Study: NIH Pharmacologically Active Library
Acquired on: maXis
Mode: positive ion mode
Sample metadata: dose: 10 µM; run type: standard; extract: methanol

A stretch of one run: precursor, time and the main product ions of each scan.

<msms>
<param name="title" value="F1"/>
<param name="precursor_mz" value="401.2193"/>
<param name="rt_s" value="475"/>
<productMz>147.1151 186.1362 191.1416 262.0547 265.0391 266.0217 271.0932 294.0721 342.0151 352.6782</productMz>
<i>66 92 71 61 67 78 61 56 100 74</i>
</msms>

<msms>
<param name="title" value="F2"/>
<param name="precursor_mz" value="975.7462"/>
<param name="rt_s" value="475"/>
<productMz>244.1240 269.2275 310.2111 313.2239 314.3278 316.0768 316.2617 495.2615 685.4373 975.7426</productMz>
<i>34 28 39 47 37 26 37 29 33 100</i>
</msms>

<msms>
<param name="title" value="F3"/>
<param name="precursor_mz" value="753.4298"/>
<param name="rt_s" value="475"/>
<productMz>94.0647 440.2017 647.4191 648.4225 685.4369 686.4334 687.4430 692.9174 751.4615 751.5046</productMz>
<i>45 16 18 21 100 35 21 17 14 15</i>
</msms>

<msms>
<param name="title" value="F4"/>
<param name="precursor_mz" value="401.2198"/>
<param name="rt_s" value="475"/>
<productMz>147.1171 208.0357 262.0526 265.0433 278.0792 292.0803 324.6504 342.0074 344.6625 353.6785</productMz>
<i>68 50 50 41 100 39 65 52 49 48</i>
</msms>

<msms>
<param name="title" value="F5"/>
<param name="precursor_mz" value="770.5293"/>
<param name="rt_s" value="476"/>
<productMz>108.0802 109.0788 110.0623 138.1169 495.2724 551.3233 608.3963 685.4360 686.4240 737.4902</productMz>
<i>100 24 9 8 12 14 10 27 10 8</i>
</msms>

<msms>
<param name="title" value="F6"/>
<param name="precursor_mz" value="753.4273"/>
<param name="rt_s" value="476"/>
<productMz>94.0655 647.4301 662.4310 683.3746 685.4326 686.4382 687.4474 692.9047 694.4020 722.3671</productMz>
<i>28 20 15 15 100 52 29 14 12 15</i>
</msms>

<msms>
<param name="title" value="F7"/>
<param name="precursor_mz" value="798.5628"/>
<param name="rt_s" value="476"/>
<productMz>117.0889 133.0744 134.0950 136.0257 136.1120 137.1081 219.1730 551.3152 686.4264 795.5338</productMz>
<i>8 9 19 10 100 32 8 10 8 8</i>
</msms>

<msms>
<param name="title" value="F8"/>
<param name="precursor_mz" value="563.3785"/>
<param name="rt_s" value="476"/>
<productMz>190.1162 207.1987 275.1112 336.0453 388.0800 417.2497 420.4798 443.2634 560.3737 563.3723</productMz>
<i>14 17 16 15 18 15 14 18 14 100</i>
</msms>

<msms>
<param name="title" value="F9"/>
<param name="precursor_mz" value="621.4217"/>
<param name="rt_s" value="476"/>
<productMz>242.9845 249.0311 303.9350 569.6556 618.4636 619.4045 619.4380 619.7379 619.8914 621.4207</productMz>
<i>18 16 17 18 25 22 18 20 18 100</i>
</msms>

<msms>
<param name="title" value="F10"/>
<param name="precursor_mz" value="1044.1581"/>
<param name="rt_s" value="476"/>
<productMz>383.2776 551.3225 647.4141 662.4106 691.4127 691.9092 692.4142 692.9047 693.4080 720.3799</productMz>
<i>22 28 38 18 100 45 87 17 39 22</i>
</msms>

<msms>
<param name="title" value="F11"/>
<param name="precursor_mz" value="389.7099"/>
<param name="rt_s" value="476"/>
<productMz>105.0717 121.0326 147.1168 149.0240 214.1198 249.1316 269.0217 292.7186 333.2092 360.2505</productMz>
<i>21 20 14 100 27 16 10 7 4 19</i>
</msms>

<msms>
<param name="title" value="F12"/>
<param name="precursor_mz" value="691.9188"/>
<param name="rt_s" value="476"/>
<productMz>99.0741 341.3380 439.1941 495.2615 506.1581 551.3101 687.4403 688.4361 689.4500 689.5245</productMz>
<i>26 23 33 27 26 24 25 100 72 35</i>
</msms>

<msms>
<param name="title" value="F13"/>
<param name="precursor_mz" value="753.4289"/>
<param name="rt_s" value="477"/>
<productMz>94.0663 383.1390 495.3138 647.4230 685.4278 686.4324 687.4362 691.9044 704.3342 749.4946</productMz>
<i>50 14 15 14 100 35 15 21 20 18</i>
</msms>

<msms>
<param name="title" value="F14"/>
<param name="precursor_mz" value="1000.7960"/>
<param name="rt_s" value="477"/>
<productMz>256.2652 338.3430 341.2606 439.2043 495.2626 496.2746 551.3236 607.3857 663.4486 664.4515</productMz>
<i>40 100 31 34 49 35 40 55 63 32</i>
</msms>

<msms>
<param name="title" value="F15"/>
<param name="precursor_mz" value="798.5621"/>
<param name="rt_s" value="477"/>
<productMz>134.0958 136.0641 136.1129 137.1080 138.1172 439.2086 440.1932 495.2665 551.3196 663.4482</productMz>
<i>19 13 100 32 16 17 11 15 16 13</i>
</msms>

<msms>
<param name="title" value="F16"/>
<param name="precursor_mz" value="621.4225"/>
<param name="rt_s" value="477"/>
<productMz>165.1596 179.1752 277.0823 310.3145 340.3644 381.1248 399.3944 455.1844 491.2427 495.7303</productMz>
<i>89 77 74 91 92 96 75 83 89 100</i>
</msms>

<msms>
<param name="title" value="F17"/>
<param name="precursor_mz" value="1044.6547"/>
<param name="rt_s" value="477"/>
<productMz>383.2810 647.4260 685.4308 691.4084 691.9089 692.4147 692.9080 693.4171 693.9109 720.3796</productMz>
<i>28 21 21 66 100 79 36 20 22 20</i>
</msms>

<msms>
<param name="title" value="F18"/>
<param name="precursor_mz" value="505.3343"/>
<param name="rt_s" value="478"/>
<productMz>149.1322 198.0878 249.1474 271.1511 402.2753 484.4247 502.3549 503.3266 503.4184 505.3304</productMz>
<i>55 52 52 43 42 42 43 45 86 100</i>
</msms>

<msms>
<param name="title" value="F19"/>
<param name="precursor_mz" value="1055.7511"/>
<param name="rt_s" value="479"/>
<productMz>393.2974 394.2996 685.4362 686.4393 687.4415 688.4466</productMz>
<i>46 13 100 44 12 2</i>
</msms>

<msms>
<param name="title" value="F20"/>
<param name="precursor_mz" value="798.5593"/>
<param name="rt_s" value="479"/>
<productMz>122.0981 134.0947 136.1119 137.1089 413.2611 439.1990 607.4064 685.4484 795.5409 796.5430</productMz>
<i>15 14 100 36 14 13 15 18 17 16</i>
</msms>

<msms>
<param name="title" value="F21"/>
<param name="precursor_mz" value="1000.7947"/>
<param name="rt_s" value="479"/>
<productMz>338.3398 339.3404 341.2591 439.2103 495.2640 551.3201 552.3331 607.3844 663.4485 664.4564</productMz>
<i>31 26 38 36 78 84 51 100 99 42</i>
</msms>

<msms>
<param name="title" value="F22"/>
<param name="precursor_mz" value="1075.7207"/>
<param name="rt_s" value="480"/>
<productMz>301.1434 413.2647 414.2680 685.4341 686.4387 687.4388 688.4432</productMz>
<i>6 39 14 100 49 14 2</i>
</msms>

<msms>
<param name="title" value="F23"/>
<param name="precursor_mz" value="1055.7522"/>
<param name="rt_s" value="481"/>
<productMz>393.2961 394.2987 395.3000 685.4338 686.4375 687.4419 688.4536 703.4312</productMz>
<i>52 12 4 100 43 9 3 2</i>
</msms>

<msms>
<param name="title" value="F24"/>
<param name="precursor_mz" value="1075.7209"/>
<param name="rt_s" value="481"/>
<productMz>301.1371 413.2659 414.2702 415.2913 685.4350 686.4352 687.4362</productMz>
<i>4 34 8 4 100 41 10</i>
</msms>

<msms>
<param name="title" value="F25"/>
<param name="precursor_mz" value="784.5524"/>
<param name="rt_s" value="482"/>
<productMz>107.0739 122.0969 123.0943 124.0861 393.2954 439.2041 440.2110 495.2575 551.3243 663.4628</productMz>
<i>9 100 19 15 6 5 5 10 11 5</i>
</msms>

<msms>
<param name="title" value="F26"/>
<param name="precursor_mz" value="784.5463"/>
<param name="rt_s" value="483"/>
<productMz>106.0648 107.0737 122.0972 123.0959 124.0874 439.2135 495.2659 551.3232 607.3918 663.4481</productMz>
<i>5 6 100 24 24 7 16 12 11 5</i>
</msms>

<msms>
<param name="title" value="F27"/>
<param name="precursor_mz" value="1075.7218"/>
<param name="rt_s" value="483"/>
<productMz>355.0618 411.3077 413.2656 413.3375 414.3322 415.2880 472.3368 685.4299 686.4385 687.4415</productMz>
<i>15 13 47 12 11 13 9 100 32 16</i>
</msms>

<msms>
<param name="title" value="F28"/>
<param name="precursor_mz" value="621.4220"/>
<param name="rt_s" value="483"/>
<productMz>161.1053 163.1212 166.1229 245.1520 429.2016 532.1824 545.3591 618.4253 619.4044 621.4128</productMz>
<i>17 14 15 14 17 15 15 16 35 100</i>
</msms>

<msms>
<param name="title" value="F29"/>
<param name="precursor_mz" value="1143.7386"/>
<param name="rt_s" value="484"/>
<productMz>481.2833 482.2895 685.4343 686.4382 687.4398</productMz>
<i>22 6 100 36 11</i>
</msms>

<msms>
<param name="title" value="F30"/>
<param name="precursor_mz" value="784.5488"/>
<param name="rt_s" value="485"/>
<productMz>119.9753 122.0970 123.0952 124.0894 330.2252 330.2728 439.2044 495.2686 511.3512 607.3930</productMz>
<i>11 100 34 29 11 21 19 25 13 12</i>
</msms>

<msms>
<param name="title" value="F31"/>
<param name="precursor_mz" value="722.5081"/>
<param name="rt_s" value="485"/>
<productMz>383.1397 439.2078 495.2685 551.3293 607.3899 664.4453 685.4333 686.4351 720.4938 720.9634</productMz>
<i>7 8 15 11 13 5 100 13 6 4</i>
</msms>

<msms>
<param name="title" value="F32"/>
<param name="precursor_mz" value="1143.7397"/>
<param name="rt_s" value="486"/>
<productMz>481.2833 482.2893 483.2949 685.4348 686.4374 687.4428</productMz>
<i>27 7 2 100 43 13</i>
</msms>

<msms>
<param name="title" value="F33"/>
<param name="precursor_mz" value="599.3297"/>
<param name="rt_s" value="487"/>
<productMz>108.0840 157.1462 279.9126 283.2578 348.1901 430.2664 492.1923 539.9288 597.5029 599.3233</productMz>
<i>2 2 2 3 2 2 2 2 2 100</i>
</msms>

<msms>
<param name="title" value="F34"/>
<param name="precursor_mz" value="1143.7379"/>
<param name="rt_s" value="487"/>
<productMz>158.9703 244.1622 334.3480 355.0634 481.2741 485.3767 663.4587 685.4290 686.4351 687.4421</productMz>
<i>14 16 16 20 30 19 15 100 72 18</i>
</msms>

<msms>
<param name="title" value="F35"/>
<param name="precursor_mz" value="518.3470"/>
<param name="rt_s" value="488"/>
<productMz>236.0638 251.1876 257.9577 287.0770 291.1197 337.0903 347.1791 348.1752 481.2827 515.4252</productMz>
<i>16 16 17 16 23 15 31 19 100 21</i>
</msms>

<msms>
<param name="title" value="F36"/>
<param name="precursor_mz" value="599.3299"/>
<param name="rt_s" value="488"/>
<productMz>174.0730 262.1747 312.3302 370.2197 393.1544 398.1624 596.7039 597.3616 597.5018 599.3245</productMz>
<i>8 6 5 6 6 6 7 6 12 100</i>
</msms>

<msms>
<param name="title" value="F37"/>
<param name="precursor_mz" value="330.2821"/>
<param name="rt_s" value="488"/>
<productMz>174.0880 230.1514 232.1710 240.2659 258.1842 300.2291 314.2456 315.2531 316.2570 330.2789</productMz>
<i>5 5 8 5 5 6 58 24 5 100</i>
</msms>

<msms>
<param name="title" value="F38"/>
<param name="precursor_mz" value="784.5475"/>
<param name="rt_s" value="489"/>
<productMz>107.0727 122.0967 123.0961 124.0901 439.2019 495.2655 496.2903 511.3582 552.3369 607.3900</productMz>
<i>40 100 22 25 32 16 17 20 19 24</i>
</msms>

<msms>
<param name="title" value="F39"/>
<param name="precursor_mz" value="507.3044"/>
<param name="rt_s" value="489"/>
<productMz>123.1173 129.9336 287.1725 336.8194 354.2843 377.1797 421.2108 492.0989 505.3316 505.4394</productMz>
<i>29 28 35 30 28 31 29 29 100 30</i>
</msms>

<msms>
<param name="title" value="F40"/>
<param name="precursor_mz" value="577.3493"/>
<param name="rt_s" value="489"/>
<productMz>147.1217 160.1240 240.9043 315.1120 337.1050 393.1574 449.2188 505.2866 575.3557 575.4159</productMz>
<i>36 30 31 34 85 73 100 68 37 62</i>
</msms>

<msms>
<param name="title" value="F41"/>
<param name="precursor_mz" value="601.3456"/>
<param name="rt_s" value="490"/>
<productMz>130.0606 155.0472 261.0768 269.0542 309.1147 334.7549 494.0519 598.5183 599.3221 601.3373</productMz>
<i>2 2 2 2 2 2 2 2 8 100</i>
</msms>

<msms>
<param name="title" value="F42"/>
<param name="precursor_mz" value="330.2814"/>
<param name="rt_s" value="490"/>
<productMz>91.0542 174.0945 188.1126 230.1510 258.1888 300.2274 314.2476 315.2513 316.2584 330.2789</productMz>
<i>13 15 13 25 14 30 72 25 15 100</i>
</msms>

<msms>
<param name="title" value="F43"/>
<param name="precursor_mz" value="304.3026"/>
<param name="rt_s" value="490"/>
<productMz>91.0527 119.0830 133.0901 147.0926 151.0095 195.1184 204.1758 212.2334 274.1612 304.3047</productMz>
<i>39 55 41 35 39 37 58 90 37 100</i>
</msms>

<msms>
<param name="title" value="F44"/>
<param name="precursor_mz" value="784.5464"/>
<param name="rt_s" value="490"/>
<productMz>122.0975 159.1256 226.9558 296.2980 443.3680 511.3440 641.4124 685.4302 781.5472 782.5485</productMz>
<i>100 17 20 19 19 23 18 22 18 23</i>
</msms>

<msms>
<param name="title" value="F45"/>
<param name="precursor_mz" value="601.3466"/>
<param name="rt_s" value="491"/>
<productMz>171.9760 173.1316 249.0784 330.2804 551.9397 598.8939 599.3273 599.5106 599.5275 601.3401</productMz>
<i>2 2 2 2 2 2 4 2 2 100</i>
</msms>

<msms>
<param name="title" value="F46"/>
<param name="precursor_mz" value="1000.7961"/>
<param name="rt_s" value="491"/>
<productMz>439.2051 440.2004 495.2643 496.2668 551.3271 552.3296 607.3895 608.3942 663.4508 664.4543</productMz>
<i>28 14 100 48 94 30 75 32 76 35</i>
</msms>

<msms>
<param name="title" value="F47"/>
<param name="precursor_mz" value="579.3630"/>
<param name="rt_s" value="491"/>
<productMz>206.1021 259.0573 337.0998 338.0974 393.1576 394.1653 449.2215 505.2829 506.2778 577.3616</productMz>
<i>20 20 61 19 40 21 35 100 24 26</i>
</msms>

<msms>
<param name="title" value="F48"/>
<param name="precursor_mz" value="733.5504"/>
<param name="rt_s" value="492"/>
<productMz>273.1836 336.2499 373.3474 402.2196 691.4382 729.5161 730.5295 730.8415 731.4788 733.5420</productMz>
<i>11 11 9 10 17 13 11 9 11 100</i>
</msms>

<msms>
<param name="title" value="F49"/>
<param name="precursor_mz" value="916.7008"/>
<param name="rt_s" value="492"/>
<productMz>321.9290 393.1494 449.2227 450.2249 505.2849 506.2916 561.3413 562.3591 565.9543 677.9759</productMz>
<i>30 28 77 34 100 44 62 37 32 79</i>
</msms>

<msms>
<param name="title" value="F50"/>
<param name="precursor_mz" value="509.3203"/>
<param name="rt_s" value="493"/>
<productMz>97.1050 124.1264 143.8283 297.2274 405.2149 431.1457 483.8381 507.3070 507.3276 509.3139</productMz>
<i>6 6 5 5 5 5 6 16 15 100</i>
</msms>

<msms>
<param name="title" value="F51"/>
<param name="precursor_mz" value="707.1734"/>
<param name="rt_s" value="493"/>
<productMz>225.0469 226.0444 299.0553 300.0609 301.0508 343.9910 371.1180 501.3787 705.5027 707.1687</productMz>
<i>17 11 8 11 15 9 8 8 13 100</i>
</msms>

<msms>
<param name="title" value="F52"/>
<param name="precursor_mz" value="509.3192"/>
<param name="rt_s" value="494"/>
<productMz>109.0959 172.0621 181.7874 245.2359 355.2964 457.2162 503.1715 506.3497 507.3265 509.3127</productMz>
<i>9 10 9 9 9 9 9 9 10 100</i>
</msms>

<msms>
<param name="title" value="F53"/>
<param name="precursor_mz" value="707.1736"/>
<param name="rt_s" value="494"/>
<productMz>149.0423 269.0041 282.0526 283.0475 299.0588 357.0591 358.0667 361.0314 705.4839 707.1708</productMz>
<i>9 11 11 11 14 12 12 11 11 100</i>
</msms>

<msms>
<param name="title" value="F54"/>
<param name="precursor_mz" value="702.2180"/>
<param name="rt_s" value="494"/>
<productMz>225.0469 266.9991 281.0510 285.0096 286.0098 299.0618 341.0128 355.0665 356.0691 359.0238</productMz>
<i>66 39 62 92 44 60 50 100 51 38</i>
</msms>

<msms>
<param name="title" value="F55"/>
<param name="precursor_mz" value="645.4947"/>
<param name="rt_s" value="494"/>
<productMz>111.1238 130.1583 161.1380 391.3075 441.2811 628.5188 642.4514 642.5078 643.3850 645.4883</productMz>
<i>10 12 11 11 11 11 11 11 11 100</i>
</msms>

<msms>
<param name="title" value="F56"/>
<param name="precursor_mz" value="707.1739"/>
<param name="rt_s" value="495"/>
<productMz>226.0414 267.0018 300.0663 318.6759 345.0143 355.0674 357.0710 429.0805 705.5041 707.1662</productMz>
<i>25 21 20 17 17 19 21 17 25 100</i>
</msms>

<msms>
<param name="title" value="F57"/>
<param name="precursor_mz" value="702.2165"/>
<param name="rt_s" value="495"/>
<productMz>207.0316 223.0629 225.0456 281.0485 283.0484 299.0601 341.0113 355.0667 359.0294 692.6049</productMz>
<i>32 52 51 63 37 74 31 100 39 35</i>
</msms>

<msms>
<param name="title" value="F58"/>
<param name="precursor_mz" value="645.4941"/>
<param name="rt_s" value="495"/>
<productMz>121.0152 226.9520 228.1469 294.2327 353.9062 415.1184 627.4270 641.9021 642.9350 645.4912</productMz>
<i>11 12 12 14 15 12 13 13 12 100</i>
</msms>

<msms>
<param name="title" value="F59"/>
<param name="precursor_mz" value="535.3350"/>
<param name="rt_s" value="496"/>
<productMz>107.0827 124.0843 316.8049 337.2507 405.6678 423.1985 495.3619 533.3212 533.8346 535.3342</productMz>
<i>28 26 28 28 30 25 38 49 28 100</i>
</msms>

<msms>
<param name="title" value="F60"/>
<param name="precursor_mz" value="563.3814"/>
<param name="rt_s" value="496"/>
<productMz>161.1330 213.1338 396.9126 421.3826 505.2858 523.3838 525.4347 532.3107 560.3823 561.3895</productMz>
<i>37 38 38 39 43 46 38 45 65 100</i>
</msms>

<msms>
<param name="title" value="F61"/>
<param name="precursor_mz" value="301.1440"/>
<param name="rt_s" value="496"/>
<productMz>99.0167 158.0981 159.1132 184.1147 199.1328 211.1510 212.2378 230.1564 256.1641 283.1951</productMz>
<i>54 100 49 66 55 48 83 48 52 67</i>
</msms>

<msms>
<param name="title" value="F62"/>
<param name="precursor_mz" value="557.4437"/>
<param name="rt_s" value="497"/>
<productMz>109.1024 135.1162 166.1768 175.1493 207.0272 365.7874 412.3456 555.4624 555.8867 557.4388</productMz>
<i>11 11 11 11 10 11 10 18 10 100</i>
</msms>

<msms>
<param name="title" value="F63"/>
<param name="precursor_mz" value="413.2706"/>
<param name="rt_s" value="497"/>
<productMz>133.1027 150.9535 181.8333 200.1297 325.1789 342.2769 398.3295 398.4091 411.1631 411.3788</productMz>
<i>87 80 85 83 80 80 100 97 90 93</i>
</msms>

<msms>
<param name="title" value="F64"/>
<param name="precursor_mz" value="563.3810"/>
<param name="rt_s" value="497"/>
<productMz>105.0453 441.3220 524.3855 525.3096 525.4073 541.4048 561.1334 561.3701 561.4052 561.5153</productMz>
<i>100 84 81 86 84 90 75 92 92 82</i>
</msms>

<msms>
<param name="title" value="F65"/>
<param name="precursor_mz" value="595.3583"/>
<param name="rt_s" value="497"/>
<productMz>126.0008 184.8949 217.0746 313.2915 321.3169 497.2762 553.4538 556.4427 593.8203 595.3566</productMz>
<i>27 44 26 25 25 27 30 29 27 100</i>
</msms>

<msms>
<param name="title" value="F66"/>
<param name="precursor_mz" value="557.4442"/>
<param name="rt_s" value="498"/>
<productMz>175.1619 204.1818 482.2985 510.7272 554.3871 554.8708 555.3961 555.4416 555.4752 557.4373</productMz>
<i>15 12 13 13 23 14 13 21 16 100</i>
</msms>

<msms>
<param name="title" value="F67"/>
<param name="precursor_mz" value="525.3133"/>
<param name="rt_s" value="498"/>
<productMz>134.0794 157.1037 185.1086 225.9936 289.3609 483.3174 506.4139 509.2799 509.4865 525.3101</productMz>
<i>23 19 20 22 20 22 21 21 20 100</i>
</msms>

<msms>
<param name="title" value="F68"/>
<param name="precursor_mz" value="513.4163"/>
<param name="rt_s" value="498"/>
<productMz>45.9557 95.1051 107.0724 122.0993 164.1459 373.2322 408.7885 471.4116 511.3913 513.4119</productMz>
<i>9 8 7 8 7 8 11 8 13 100</i>
</msms>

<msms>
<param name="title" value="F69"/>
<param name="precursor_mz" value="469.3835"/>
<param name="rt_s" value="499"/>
<productMz>140.0676 204.1932 225.1536 245.2361 263.2814 284.2277 287.1759 339.2274 379.3398 469.3868</productMz>
<i>10 12 12 11 11 11 13 10 11 100</i>
</msms>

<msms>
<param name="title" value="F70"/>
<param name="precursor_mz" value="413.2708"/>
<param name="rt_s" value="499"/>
<productMz>150.1012 170.1046 199.1369 210.1141 232.1112 259.1929 332.3056 409.3159 410.3737 411.3684</productMz>
<i>72 71 92 86 91 86 80 100 100 82</i>
</msms>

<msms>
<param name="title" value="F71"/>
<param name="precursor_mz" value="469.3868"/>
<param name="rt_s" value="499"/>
<productMz>120.0823 133.1086 146.0807 181.0985 186.1200 263.2491 333.0932 438.6790 467.3232 469.3830</productMz>
<i>9 10 9 9 9 9 10 11 13 100</i>
</msms>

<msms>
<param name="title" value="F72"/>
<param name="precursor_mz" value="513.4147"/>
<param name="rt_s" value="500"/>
<productMz>121.0634 158.9666 162.9585 203.1904 218.0961 226.9640 250.1506 510.6191 511.8701 513.4087</productMz>
<i>17 24 16 17 17 20 16 16 19 100</i>
</msms>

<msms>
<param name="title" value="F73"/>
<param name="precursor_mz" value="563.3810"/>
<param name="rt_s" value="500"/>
<productMz>125.1285 136.1174 158.9626 272.0204 327.3464 414.2025 521.3609 525.2988 559.5123 561.4056</productMz>
<i>56 58 100 55 56 64 58 85 59 92</i>
</msms>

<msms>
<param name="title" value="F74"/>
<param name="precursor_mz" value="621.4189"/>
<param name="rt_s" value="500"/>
<productMz>103.9547 343.0761 456.4211 498.2773 498.4062 575.3801 578.4444 619.3846 619.4369 621.4182</productMz>
<i>16 17 19 28 18 16 18 20 21 100</i>
</msms>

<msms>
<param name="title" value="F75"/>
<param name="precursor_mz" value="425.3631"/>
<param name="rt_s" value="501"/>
<productMz>91.0556 145.0529 175.1451 184.8892 232.0564 247.2066 290.1636 340.1442 406.4656 425.3591</productMz>
<i>10 12 10 10 10 10 11 10 14 100</i>
</msms>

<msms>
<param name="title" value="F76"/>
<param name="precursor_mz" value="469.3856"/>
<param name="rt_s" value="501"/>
<productMz>95.0895 109.1043 133.1016 169.1014 184.8838 226.1071 247.1471 287.1758 326.2057 469.3832</productMz>
<i>22 25 22 24 25 22 26 26 25 100</i>
</msms>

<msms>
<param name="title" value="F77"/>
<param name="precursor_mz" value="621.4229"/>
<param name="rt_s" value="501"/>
<productMz>108.0776 197.9701 265.9684 274.1713 310.3094 469.2875 564.3762 604.4346 619.4194 621.4172</productMz>
<i>13 14 12 16 13 13 12 14 23 100</i>
</msms>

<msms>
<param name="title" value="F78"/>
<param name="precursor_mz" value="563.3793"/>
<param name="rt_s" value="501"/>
<productMz>158.9725 209.8745 253.8724 424.2184 465.3422 523.2891 525.4071 561.3934 561.8412 563.3762</productMz>
<i>12 11 11 10 10 12 12 31 11 100</i>
</msms>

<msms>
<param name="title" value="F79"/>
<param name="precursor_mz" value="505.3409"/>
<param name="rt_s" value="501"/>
<productMz>133.1131 161.1304 194.0857 200.8819 216.9219 254.9994 356.9378 489.3080 503.2564 505.3357</productMz>
<i>26 25 24 24 24 25 29 25 28 100</i>
</msms>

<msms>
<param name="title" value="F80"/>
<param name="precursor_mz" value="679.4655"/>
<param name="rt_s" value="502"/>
<productMz>156.0774 202.1450 439.2015 489.3389 495.2716 551.3339 676.4581 677.4447 677.4841 679.4583</productMz>
<i>20 24 61 22 23 32 24 23 30 100</i>
</msms>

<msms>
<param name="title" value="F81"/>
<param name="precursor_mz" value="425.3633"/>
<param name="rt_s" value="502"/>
<productMz>223.0588 296.1747 347.1910 362.2818 365.2693 392.2589 407.2997 408.2958 423.3211 425.3598</productMz>
<i>22 17 17 18 19 17 25 27 100 33</i>
</msms>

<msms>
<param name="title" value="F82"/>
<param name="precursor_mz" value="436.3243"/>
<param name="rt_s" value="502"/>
<productMz>100.0738 158.0954 184.8883 364.2317 380.2569 381.2623 406.2708 420.2783 421.2975 436.3207</productMz>
<i>5 5 7 8 29 8 15 13 9 100</i>
</msms>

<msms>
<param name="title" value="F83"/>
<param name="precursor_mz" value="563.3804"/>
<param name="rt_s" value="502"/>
<productMz>110.0313 149.1030 182.0934 198.0820 226.9547 291.8882 346.7943 521.3293 561.4157 563.3775</productMz>
<i>8 8 10 9 17 9 8 9 9 100</i>
</msms>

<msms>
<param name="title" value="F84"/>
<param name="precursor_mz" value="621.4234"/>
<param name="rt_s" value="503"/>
<productMz>171.0922 409.2831 487.1309 551.3167 556.4558 579.4161 589.0419 619.4577 619.7327 621.4161</productMz>
<i>15 13 14 19 14 16 15 22 15 100</i>
</msms>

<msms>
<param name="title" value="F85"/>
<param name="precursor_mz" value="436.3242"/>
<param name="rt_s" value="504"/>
<productMz>351.2188 352.2234 364.2268 365.2297 380.2591 381.2599 406.2738 420.2889 421.2929 436.3202</productMz>
<i>4 2 3 2 15 3 4 8 6 100</i>
</msms>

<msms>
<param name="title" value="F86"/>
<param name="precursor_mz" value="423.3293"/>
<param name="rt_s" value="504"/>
<productMz>352.2288 365.2502 377.2471 391.2605 392.2722 393.2786 394.2708 407.2932 408.2934 423.3255</productMz>
<i>2 4 4 6 2 5 2 18 3 100</i>
</msms>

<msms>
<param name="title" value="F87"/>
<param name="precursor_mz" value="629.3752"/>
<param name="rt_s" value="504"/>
<productMz>68.9720 111.0819 115.0711 184.8892 225.0413 259.1798 263.1003 313.3122 614.5760 629.3733</productMz>
<i>9 8 8 9 9 8 8 8 9 100</i>
</msms>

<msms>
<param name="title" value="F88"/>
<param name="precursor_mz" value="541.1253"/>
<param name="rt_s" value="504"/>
<productMz>85.1218 100.0333 124.0864 148.1180 191.1880 239.1066 242.0671 320.1234 516.2695 538.3511</productMz>
<i>67 65 67 57 62 55 62 57 75 100</i>
</msms>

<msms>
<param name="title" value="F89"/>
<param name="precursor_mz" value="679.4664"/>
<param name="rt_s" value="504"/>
<productMz>218.9227 343.1422 383.1411 439.2048 495.2688 497.9216 551.3279 676.9385 677.4577 679.4586</productMz>
<i>16 15 37 34 56 17 18 17 29 100</i>
</msms>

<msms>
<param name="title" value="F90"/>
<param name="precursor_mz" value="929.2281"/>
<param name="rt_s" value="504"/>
<productMz>140.9569 145.1056 195.1074 264.9728 281.0341 343.0198 359.0152 389.2375 801.4749 929.2259</productMz>
<i>27 26 27 25 29 31 33 25 35 100</i>
</msms>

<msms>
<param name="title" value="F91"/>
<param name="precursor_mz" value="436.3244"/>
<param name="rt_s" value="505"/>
<productMz>100.0732 350.2066 351.2206 364.2283 380.2596 381.2602 406.2738 420.2889 421.2964 436.3211</productMz>
<i>3 2 7 4 15 4 6 8 3 100</i>
</msms>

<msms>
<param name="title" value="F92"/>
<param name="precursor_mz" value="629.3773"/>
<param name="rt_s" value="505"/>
<productMz>129.9882 137.1131 187.0988 216.9221 281.0490 293.8335 442.9247 469.3958 480.0022 629.3704</productMz>
<i>8 7 7 8 6 8 8 7 7 100</i>
</msms>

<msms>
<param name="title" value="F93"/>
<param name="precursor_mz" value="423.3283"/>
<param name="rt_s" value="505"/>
<productMz>281.1124 352.6943 365.2331 370.2220 391.2598 392.2670 393.2719 407.2890 421.2255 423.3256</productMz>
<i>12 9 11 9 19 9 10 32 13 100</i>
</msms>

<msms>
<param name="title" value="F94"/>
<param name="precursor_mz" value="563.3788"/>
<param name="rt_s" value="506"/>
<productMz>47.0619 115.0969 121.0984 310.3077 462.3978 471.9563 523.3332 524.3438 561.3762 563.3755</productMz>
<i>19 19 18 33 17 17 19 18 44 100</i>
</msms>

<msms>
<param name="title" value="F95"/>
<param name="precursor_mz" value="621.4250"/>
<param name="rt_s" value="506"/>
<productMz>123.0997 240.9570 279.0762 383.1234 383.1663 495.2626 511.2562 551.3210 619.4266 621.4209</productMz>
<i>13 12 12 16 12 35 14 14 17 100</i>
</msms>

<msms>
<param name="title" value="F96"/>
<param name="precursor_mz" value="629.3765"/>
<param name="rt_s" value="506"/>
<productMz>149.1275 209.0250 256.9101 265.9719 604.0535 618.3125 626.3981 626.7494 627.3795 629.3734</productMz>
<i>4 4 4 4 4 4 7 4 4 100</i>
</msms>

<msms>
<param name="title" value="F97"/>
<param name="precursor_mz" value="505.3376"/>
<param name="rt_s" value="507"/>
<productMz>105.0698 108.0860 175.1488 253.1153 277.1090 409.8154 453.2675 502.3791 503.3152 505.3344</productMz>
<i>16 16 16 18 16 18 18 26 21 100</i>
</msms>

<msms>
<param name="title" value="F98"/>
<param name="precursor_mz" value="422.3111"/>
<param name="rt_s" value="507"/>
<productMz>115.0307 118.0883 151.0611 179.1780 301.2488 350.2094 351.2120 407.2932 419.3203 422.3054</productMz>
<i>40 37 47 39 40 40 39 60 53 100</i>
</msms>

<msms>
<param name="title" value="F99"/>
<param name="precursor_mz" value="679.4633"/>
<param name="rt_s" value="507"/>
<productMz>175.9583 182.1527 284.3015 495.2675 496.2597 551.3274 568.3554 607.3948 677.4470 679.4575</productMz>
<i>14 16 17 14 16 37 15 18 31 100</i>
</msms>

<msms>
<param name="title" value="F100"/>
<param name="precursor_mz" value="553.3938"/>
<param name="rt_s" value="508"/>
<productMz>247.9519 298.3446 405.2909 511.3882 550.6298 551.1497 551.3519 551.3843 551.4382 553.3929</productMz>
<i>17 18 17 17 46 20 38 20 16 100</i>
</msms>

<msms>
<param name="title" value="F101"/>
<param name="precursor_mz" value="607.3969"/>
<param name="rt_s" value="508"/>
<productMz>147.1093 149.0527 327.0725 380.1386 383.1393 439.2053 495.2636 496.2778 605.4117 605.5264</productMz>
<i>27 27 45 30 74 68 100 52 49 33</i>
</msms>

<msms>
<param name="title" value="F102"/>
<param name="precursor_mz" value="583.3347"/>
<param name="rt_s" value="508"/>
<productMz>93.0645 137.1270 243.1274 255.0853 359.2164 482.3856 552.3371 581.2763 581.3631 583.3286</productMz>
<i>9 10 9 12 9 9 10 15 12 100</i>
</msms>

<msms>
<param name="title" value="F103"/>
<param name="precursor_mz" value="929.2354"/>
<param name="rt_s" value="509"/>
<productMz>152.0263 169.0833 355.0519 356.0692 360.0656 372.1028 430.1118 671.4454 760.5031 926.0802</productMz>
<i>62 70 100 97 66 67 64 69 69 72</i>
</msms>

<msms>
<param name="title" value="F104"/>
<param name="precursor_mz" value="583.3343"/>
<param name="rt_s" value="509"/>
<productMz>95.0857 120.0428 287.0530 360.9348 475.2260 576.3113 580.5044 581.3505 581.4172 583.3292</productMz>
<i>11 13 11 11 10 12 10 12 14 100</i>
</msms>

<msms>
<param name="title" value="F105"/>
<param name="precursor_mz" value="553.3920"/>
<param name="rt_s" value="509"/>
<productMz>50.9172 122.1014 137.1037 429.4282 550.6147 550.6270 551.3531 551.4406 551.6369 553.3921</productMz>
<i>26 23 25 26 33 35 58 31 38 100</i>
</msms>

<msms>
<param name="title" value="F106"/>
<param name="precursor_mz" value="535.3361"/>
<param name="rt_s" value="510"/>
<productMz>123.9180 133.1017 147.0662 205.9516 221.1162 381.7950 495.3667 497.2760 532.4728 533.4580</productMz>
<i>30 30 31 35 34 39 34 100 30 40</i>
</msms>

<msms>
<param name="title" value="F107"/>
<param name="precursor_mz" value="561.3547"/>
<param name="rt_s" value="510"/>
<productMz>122.1019 133.0998 183.0202 337.1015 393.1588 449.2206 519.3494 558.4695 559.3801 559.4843</productMz>
<i>36 51 44 64 77 100 44 54 46 41</i>
</msms>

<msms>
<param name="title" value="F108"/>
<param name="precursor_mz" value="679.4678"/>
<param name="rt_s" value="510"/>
<productMz>122.0926 123.0974 243.1243 251.0422 290.9847 363.1615 495.2578 511.2758 652.4179 677.4452</productMz>
<i>84 51 49 49 50 43 48 53 47 100</i>
</msms>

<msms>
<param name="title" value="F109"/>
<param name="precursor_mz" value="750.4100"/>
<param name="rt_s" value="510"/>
<productMz>100.9431 129.9972 487.1797 631.4364 695.3735 709.3687 710.3772 711.3785 712.3867 713.3875</productMz>
<i>19 20 21 20 19 100 53 41 23 23</i>
</msms>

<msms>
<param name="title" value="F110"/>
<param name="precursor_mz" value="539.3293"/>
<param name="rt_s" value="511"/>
<productMz>235.0505 254.1072 441.2192 442.2137 497.2797 498.2797 499.2799 537.3774 537.4641 539.3261</productMz>
<i>7 7 25 13 100 49 8 12 7 8</i>
</msms>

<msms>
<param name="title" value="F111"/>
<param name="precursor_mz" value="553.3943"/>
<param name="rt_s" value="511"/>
<productMz>117.9616 122.0947 298.3401 508.7946 550.6277 551.3542 551.4031 551.4518 551.6285 553.3890</productMz>
<i>53 36 44 37 65 100 55 47 39 94</i>
</msms>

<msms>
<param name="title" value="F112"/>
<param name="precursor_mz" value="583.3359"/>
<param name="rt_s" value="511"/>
<productMz>219.1726 441.2156 473.3188 497.2801 498.2836 539.3102 540.3262 543.3510 579.8571 583.3306</productMz>
<i>59 45 21 100 57 31 35 33 22 63</i>
</msms>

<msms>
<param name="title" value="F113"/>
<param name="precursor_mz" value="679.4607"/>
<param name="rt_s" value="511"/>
<productMz>121.0786 122.0925 331.1925 439.1910 488.4720 551.3307 567.3211 677.4356 677.4680 679.4582</productMz>
<i>13 13 12 16 14 14 12 26 22 100</i>
</msms>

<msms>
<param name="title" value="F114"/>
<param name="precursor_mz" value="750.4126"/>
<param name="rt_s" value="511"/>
<productMz>101.0571 224.1243 277.0028 523.2073 693.3461 709.3829 710.3810 711.3704 712.3762 713.3689</productMz>
<i>13 13 13 13 28 100 49 65 25 13</i>
</msms>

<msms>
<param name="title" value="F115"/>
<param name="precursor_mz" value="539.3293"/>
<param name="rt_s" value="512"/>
<productMz>271.2003 285.2182 441.2142 442.2218 497.2769 498.2833 499.2934 537.2526 537.4032 539.3214</productMz>
<i>5 5 25 15 100 31 6 5 9 7</i>
</msms>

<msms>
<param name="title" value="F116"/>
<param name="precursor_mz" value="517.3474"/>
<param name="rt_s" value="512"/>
<productMz>163.1452 197.1282 251.0462 307.1128 363.1682 403.4139 477.3234 479.3325 515.3566 515.4134</productMz>
<i>16 15 62 70 100 15 18 15 23 22</i>
</msms>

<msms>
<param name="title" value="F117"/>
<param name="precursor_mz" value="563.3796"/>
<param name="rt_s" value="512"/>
<productMz>123.1154 387.2808 387.3788 449.2271 450.0610 450.3862 505.3009 561.3627 561.4008 563.3716</productMz>
<i>16 19 17 18 16 17 26 24 28 100</i>
</msms>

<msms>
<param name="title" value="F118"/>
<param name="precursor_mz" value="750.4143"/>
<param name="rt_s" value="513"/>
<productMz>238.1106 441.3108 667.0998 693.3453 696.3570 709.3703 710.3824 711.3837 712.3939 748.5361</productMz>
<i>20 19 21 32 24 100 41 88 32 18</i>
</msms>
